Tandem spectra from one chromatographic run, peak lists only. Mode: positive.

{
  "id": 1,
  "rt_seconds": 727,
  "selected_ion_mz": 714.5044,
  "x": [714.5072, 712.9904, 712.4899, 711.5928, 711.5013, 711.4427, 679.9882, 661.5544, 577.5331, 310.2914, 309.2879, 283.2736, 281.2558],
  "intensity": [100, 5, 6, 1, 1, 2, 2, 2, 1, 5, 21, 1, 1]
}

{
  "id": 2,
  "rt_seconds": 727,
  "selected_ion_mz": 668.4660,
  "x": [668.4642, 310.2901, 309.2847, 283.2709, 281.2581, 177.1186],
  "intensity": [100, 3, 8, 5, 2, 2]
}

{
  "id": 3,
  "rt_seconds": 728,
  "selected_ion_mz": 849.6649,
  "x": [849.6649, 310.2915, 309.2883, 282.2595, 281.2560],
  "intensity": [100, 1, 1, 1, 1]
}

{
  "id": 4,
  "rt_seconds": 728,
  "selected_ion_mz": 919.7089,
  "x": [919.7086, 916.7583, 915.7584, 310.2912, 309.2885, 308.2754, 307.2721],
  "intensity": [100, 1, 1, 2, 3, 2, 2]
}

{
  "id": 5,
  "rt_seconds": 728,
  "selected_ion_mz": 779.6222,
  "x": [779.6213, 309.2875],
  "intensity": [100, 1]
}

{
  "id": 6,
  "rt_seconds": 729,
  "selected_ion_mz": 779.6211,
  "x": [779.6202, 310.2904, 309.2854, 255.2392],
  "intensity": [100, 1, 1, 1]
}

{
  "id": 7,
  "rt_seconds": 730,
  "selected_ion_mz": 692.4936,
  "x": [692.4926, 690.9788, 690.4736, 689.4636, 439.3950, 310.2918, 309.2862],
  "intensity": [100, 4, 3, 2, 1, 5, 21]
}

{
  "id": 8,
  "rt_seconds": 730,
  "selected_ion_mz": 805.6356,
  "x": [805.6363, 310.2896, 309.2853, 281.2549],
  "intensity": [100, 1, 1, 1]
}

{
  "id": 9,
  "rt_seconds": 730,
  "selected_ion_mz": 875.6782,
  "x": [875.6802, 873.6650, 310.2905, 309.2852, 308.2744, 307.2696],
  "intensity": [100, 1, 1, 2, 1, 1]
}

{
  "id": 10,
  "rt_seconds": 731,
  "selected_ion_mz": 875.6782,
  "x": [875.6802, 873.6595, 310.2921, 309.2864, 308.2739, 307.2722],
  "intensity": [100, 1, 1, 2, 1, 1]
}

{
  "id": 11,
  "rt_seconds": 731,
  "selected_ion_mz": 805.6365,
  "x": [805.6362, 310.2920, 309.2868, 281.2552],
  "intensity": [100, 1, 1, 1]
}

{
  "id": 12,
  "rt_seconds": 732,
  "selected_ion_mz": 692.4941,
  "x": [692.4915, 690.9843, 689.5195, 689.4587, 310.2876, 309.2861, 307.2680],
  "intensity": [100, 6, 5, 10, 10, 41, 5]
}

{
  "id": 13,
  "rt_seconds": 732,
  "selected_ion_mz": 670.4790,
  "x": [670.4791, 668.9607, 668.4657, 310.2915, 309.2874, 283.2644],
  "intensity": [100, 3, 2, 3, 14, 2]
}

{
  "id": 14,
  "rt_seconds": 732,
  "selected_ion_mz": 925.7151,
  "x": [925.7178, 923.7154, 922.7176, 922.1398, 921.7123],
  "intensity": [100, 12, 30, 3, 64]
}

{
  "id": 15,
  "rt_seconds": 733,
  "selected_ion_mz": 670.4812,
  "x": [670.4792, 668.9645, 668.4662, 667.4182, 310.2870, 309.2863, 281.2563],
  "intensity": [100, 2, 2, 2, 4, 15, 1]
}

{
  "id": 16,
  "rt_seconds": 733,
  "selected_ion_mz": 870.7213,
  "x": [870.7246, 310.2917, 309.2873, 308.2756, 307.2714],
  "intensity": [16, 21, 100, 21, 83]
}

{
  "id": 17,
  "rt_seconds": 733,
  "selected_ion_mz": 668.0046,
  "x": [310.2893, 309.2880, 283.2714, 265.2576],
  "intensity": [13, 100, 20, 14]
}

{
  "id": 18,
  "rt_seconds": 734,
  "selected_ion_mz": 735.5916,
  "x": [735.5923, 733.5186, 732.9985, 310.2914, 309.2857, 184.0795],
  "intensity": [100, 1, 1, 1, 1, 1]
}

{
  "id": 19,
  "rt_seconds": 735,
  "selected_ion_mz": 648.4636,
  "x": [648.4669, 646.4462, 645.4606, 310.2876, 309.2868, 307.2705],
  "intensity": [100, 3, 3, 2, 11, 3]
}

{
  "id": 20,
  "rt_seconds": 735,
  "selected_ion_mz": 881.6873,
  "x": [881.6885, 879.6901, 879.6111, 878.6875, 877.6873, 310.2906, 309.2842, 270.2567, 269.2556],
  "intensity": [100, 2, 1, 8, 14, 1, 2, 1, 3]
}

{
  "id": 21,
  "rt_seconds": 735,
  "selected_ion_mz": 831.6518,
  "x": [831.6505, 829.6290, 661.5547, 310.2910, 309.2867, 308.2765, 307.2682, 195.0956],
  "intensity": [100, 1, 1, 1, 1, 1, 1, 1]
}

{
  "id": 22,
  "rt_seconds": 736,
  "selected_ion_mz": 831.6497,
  "x": [831.6503, 661.5535, 310.2915, 309.2872, 308.2747, 307.2694],
  "intensity": [100, 1, 1, 1, 1, 1]
}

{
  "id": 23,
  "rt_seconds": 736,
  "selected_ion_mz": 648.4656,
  "x": [648.4634, 646.4465, 645.4681, 645.4297, 310.2894, 309.2877],
  "intensity": [100, 2, 3, 4, 2, 12]
}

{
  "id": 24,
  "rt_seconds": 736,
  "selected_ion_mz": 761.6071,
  "x": [761.6070, 761.3906],
  "intensity": [100, 1]
}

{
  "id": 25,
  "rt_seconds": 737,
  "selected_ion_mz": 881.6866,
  "x": [881.6868, 879.6916, 879.6246, 878.6847, 878.6216, 877.6830, 309.2850, 270.2573],
  "intensity": [100, 6, 3, 49, 8, 70, 3, 3]
}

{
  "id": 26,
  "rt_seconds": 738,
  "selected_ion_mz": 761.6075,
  "x": [761.6057, 309.2845],
  "intensity": [100, 1]
}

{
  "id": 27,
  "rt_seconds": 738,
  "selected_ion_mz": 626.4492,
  "x": [626.4512, 624.0479, 623.3885, 623.0440, 541.0221, 309.2867, 283.2641, 281.2574, 107.0882],
  "intensity": [100, 5, 1, 18, 3, 4, 2, 3, 1]
}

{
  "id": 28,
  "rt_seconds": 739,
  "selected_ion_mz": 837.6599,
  "x": [837.6613, 835.8373, 835.6615, 835.5878, 834.6602, 834.5829, 833.6591, 310.2889, 309.2884, 270.2570, 269.2516],
  "intensity": [100, 1, 1, 2, 8, 3, 10, 2, 1, 1, 1]
}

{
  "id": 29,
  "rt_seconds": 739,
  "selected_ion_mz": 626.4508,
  "x": [626.4492, 624.3855, 624.0486, 623.0443, 559.0274, 541.0382, 541.0071, 310.2869, 309.2843, 281.2535],
  "intensity": [100, 3, 9, 23, 2, 2, 2, 2, 6, 3]
}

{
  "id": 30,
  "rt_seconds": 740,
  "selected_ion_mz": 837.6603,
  "x": [837.6611, 836.0915, 835.6602, 835.5832, 834.6583, 834.5909, 833.6533, 310.2910, 309.2847, 297.2982, 270.2571, 269.2523],
  "intensity": [100, 1, 1, 2, 6, 3, 7, 1, 1, 1, 1, 1]
}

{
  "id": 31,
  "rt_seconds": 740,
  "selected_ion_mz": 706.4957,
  "x": [706.4983, 704.5058, 703.5013, 621.4388, 563.3845, 525.3627, 505.3462, 496.8445, 496.3344, 467.3212, 447.3053, 438.2972, 409.2783, 380.2549, 273.1924, 184.0787, 157.1060, 117.0949],
  "intensity": [100, 2, 8, 2, 2, 2, 2, 2, 2, 3, 4, 3, 3, 3, 2, 4, 3, 2]
}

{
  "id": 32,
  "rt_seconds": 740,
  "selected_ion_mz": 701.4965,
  "x": [701.4963, 699.9673, 699.4810, 525.3583, 516.3550, 505.3496, 496.3399, 467.3130, 447.3015, 438.3004, 409.7803, 409.2737, 389.2606, 380.2514, 371.2470, 351.2357, 313.2021, 184.0762],
  "intensity": [100, 4, 21, 4, 2, 3, 4, 3, 4, 7, 4, 3, 3, 4, 2, 3, 3, 3]
}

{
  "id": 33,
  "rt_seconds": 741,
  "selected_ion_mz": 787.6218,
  "x": [787.6210, 785.6080, 785.5331, 784.8864, 784.5451, 784.2134, 310.2886, 309.2852, 307.2672],
  "intensity": [100, 1, 1, 1, 1, 1, 1, 2, 1]
}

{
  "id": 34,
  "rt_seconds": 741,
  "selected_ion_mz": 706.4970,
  "x": [706.4975, 704.5067, 703.5034, 679.4757, 583.4073, 563.3821, 525.8621, 505.3454, 496.8400, 467.8152, 467.3138, 447.3094, 438.2905, 409.2746, 380.2463, 313.2092, 184.0764, 157.1048],
  "intensity": [100, 2, 7, 3, 2, 2, 2, 2, 2, 2, 4, 2, 3, 3, 2, 2, 4, 2]
}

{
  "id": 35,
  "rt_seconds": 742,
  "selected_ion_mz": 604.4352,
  "x": [604.4351, 602.4698, 602.4141, 601.4814, 601.4017, 309.2854, 307.2715],
  "intensity": [100, 5, 4, 8, 8, 9, 3]
}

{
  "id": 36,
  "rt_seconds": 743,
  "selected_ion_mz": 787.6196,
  "x": [787.6220, 785.5334, 784.5419, 310.2873, 309.2838, 269.2542],
  "intensity": [100, 1, 1, 1, 2, 1]
}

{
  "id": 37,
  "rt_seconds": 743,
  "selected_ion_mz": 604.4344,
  "x": [604.4322, 602.4683, 601.4832, 601.4043, 309.2845, 307.2631],
  "intensity": [100, 11, 24, 14, 22, 5]
}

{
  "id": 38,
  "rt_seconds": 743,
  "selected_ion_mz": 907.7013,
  "x": [907.7023, 904.7486, 310.2896, 309.2838, 296.2725, 295.2693],
  "intensity": [100, 1, 2, 3, 2, 2]
}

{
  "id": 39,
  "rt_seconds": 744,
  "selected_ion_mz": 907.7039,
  "x": [907.7038, 904.7483, 903.7516, 903.7011, 310.2872, 309.2862, 297.2876, 296.2726, 295.2700],
  "intensity": [100, 1, 1, 1, 1, 3, 1, 2, 3]
}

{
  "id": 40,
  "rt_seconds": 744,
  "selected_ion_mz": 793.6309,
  "x": [793.6320, 791.9919, 791.7992, 791.7572, 791.5604, 791.2935, 791.0577, 790.6323, 790.5526, 790.4563, 789.6312, 789.5548, 789.5095, 447.3019, 438.2988, 380.2569, 310.2828, 309.2859],
  "intensity": [100, 1, 2, 1, 4, 1, 1, 2, 8, 1, 3, 3, 1, 1, 1, 1, 1, 1]
}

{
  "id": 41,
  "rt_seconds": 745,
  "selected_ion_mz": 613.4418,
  "x": [613.4395, 611.4261, 610.4991, 327.2389],
  "intensity": [100, 23, 3, 2]
}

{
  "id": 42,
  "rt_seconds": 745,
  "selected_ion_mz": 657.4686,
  "x": [657.4666, 655.4533, 654.4352],
  "intensity": [100, 20, 2]
}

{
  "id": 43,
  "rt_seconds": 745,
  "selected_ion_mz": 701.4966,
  "x": [701.4958, 699.9811, 699.4783, 698.5231, 698.4578, 563.3922, 505.3486, 467.3147, 448.3044, 438.8011, 438.2928, 409.7783, 409.2793, 389.2604, 371.2495, 310.2899, 283.2704, 186.1286],
  "intensity": [100, 3, 21, 2, 3, 2, 2, 3, 3, 3, 5, 2, 4, 3, 4, 3, 2, 3]
}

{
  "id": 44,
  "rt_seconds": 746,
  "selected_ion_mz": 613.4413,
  "x": [613.4406, 611.4236, 328.2388],
  "intensity": [100, 21, 3]
}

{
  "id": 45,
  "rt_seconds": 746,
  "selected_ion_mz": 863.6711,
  "x": [863.6754, 861.5863, 860.7420, 310.2940, 309.2824, 296.2681, 295.2706],
  "intensity": [100, 1, 1, 1, 2, 1, 1]
}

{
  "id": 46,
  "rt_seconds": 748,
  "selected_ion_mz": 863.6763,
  "x": [863.6748, 310.2878, 309.2818, 296.2759, 295.2714],
  "intensity": [100, 1, 1, 1, 1]
}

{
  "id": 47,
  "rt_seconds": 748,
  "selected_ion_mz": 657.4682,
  "x": [657.4678, 655.4515],
  "intensity": [100, 28]
}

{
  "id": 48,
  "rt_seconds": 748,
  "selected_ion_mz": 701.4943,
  "x": [701.4941, 699.9838, 699.4800, 621.4330, 467.8144, 467.3207, 438.8009, 409.2745, 371.2482, 184.0793],
  "intensity": [100, 3, 26, 3, 3, 5, 2, 3, 2, 4]
}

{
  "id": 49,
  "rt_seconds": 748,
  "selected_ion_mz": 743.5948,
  "x": [743.5950, 741.4885, 741.1907, 740.8657, 740.7702, 740.5229, 740.1786, 697.4891, 604.5566, 603.5454, 599.5182, 577.5333, 310.2903, 309.2837, 164.0101],
  "intensity": [100, 4, 2, 4, 2, 8, 2, 2, 2, 2, 2, 3, 3, 9, 4]
}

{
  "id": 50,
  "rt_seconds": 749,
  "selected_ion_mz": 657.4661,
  "x": [657.4678, 655.4552, 654.4440],
  "intensity": [100, 23, 2]
}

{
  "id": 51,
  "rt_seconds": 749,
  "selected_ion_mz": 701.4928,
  "x": [701.4940, 699.9828, 699.4793, 310.2947, 184.0733],
  "intensity": [100, 3, 26, 3, 3]
}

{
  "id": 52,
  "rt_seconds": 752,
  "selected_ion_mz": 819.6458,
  "x": [819.6457, 817.8037, 817.5608, 687.5677, 295.2729],
  "intensity": [100, 2, 1, 1, 1]
}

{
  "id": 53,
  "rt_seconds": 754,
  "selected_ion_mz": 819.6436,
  "x": [819.6448, 496.3419, 295.2721],
  "intensity": [100, 1, 2]
}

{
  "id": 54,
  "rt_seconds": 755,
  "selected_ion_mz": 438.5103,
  "x": [438.5124, 270.3253],
  "intensity": [100, 4]
}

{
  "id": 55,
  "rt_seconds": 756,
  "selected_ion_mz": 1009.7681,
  "x": [1009.7673, 1006.8286, 1005.8176, 353.3124, 311.2880, 310.2867, 309.2853],
  "intensity": [100, 1, 1, 1, 1, 7, 10]
}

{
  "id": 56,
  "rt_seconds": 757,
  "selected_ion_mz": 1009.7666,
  "x": [1009.7666, 1006.8058, 1005.7757, 311.2898, 310.2860, 309.2844],
  "intensity": [100, 1, 1, 1, 5, 7]
}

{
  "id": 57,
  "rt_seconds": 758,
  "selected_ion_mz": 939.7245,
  "x": [939.7239, 937.7880, 936.7807, 935.7693, 311.2879, 310.2877, 309.2840, 284.2723, 283.2678],
  "intensity": [100, 1, 1, 1, 1, 2, 3, 2, 5]
}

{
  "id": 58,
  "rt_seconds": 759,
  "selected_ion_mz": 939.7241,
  "x": [939.7234, 935.7764, 310.2867, 309.2816, 284.2718, 283.2685],
  "intensity": [100, 1, 2, 3, 1, 4]
}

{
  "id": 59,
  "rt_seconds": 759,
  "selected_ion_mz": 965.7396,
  "x": [965.7384, 962.7894, 961.7908, 311.2892, 310.2864, 309.2831],
  "intensity": [100, 1, 1, 1, 5, 8]
}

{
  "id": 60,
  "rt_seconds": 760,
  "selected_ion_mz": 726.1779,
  "x": [726.1747, 583.4021, 554.3795, 545.4630, 467.3177, 409.2775, 273.1718],
  "intensity": [100, 4, 4, 4, 6, 4, 4]
}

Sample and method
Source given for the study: food metagenome
Mass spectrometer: maXis
Study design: Untargeted LC-MS/MS metabolomics of non-fermented liquid foods and beverages such as sauces, juices, milks and sodas, from the Global FoodOmics project. Samples are ethanol extracts of diverse food items, with blanks and a standard mix as controls.
Sample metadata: method: C18 RP-UHPLC, positive mode, maXis Impact; extract: ethanol
Title: GFOP - Food - Plate8 normalLQ
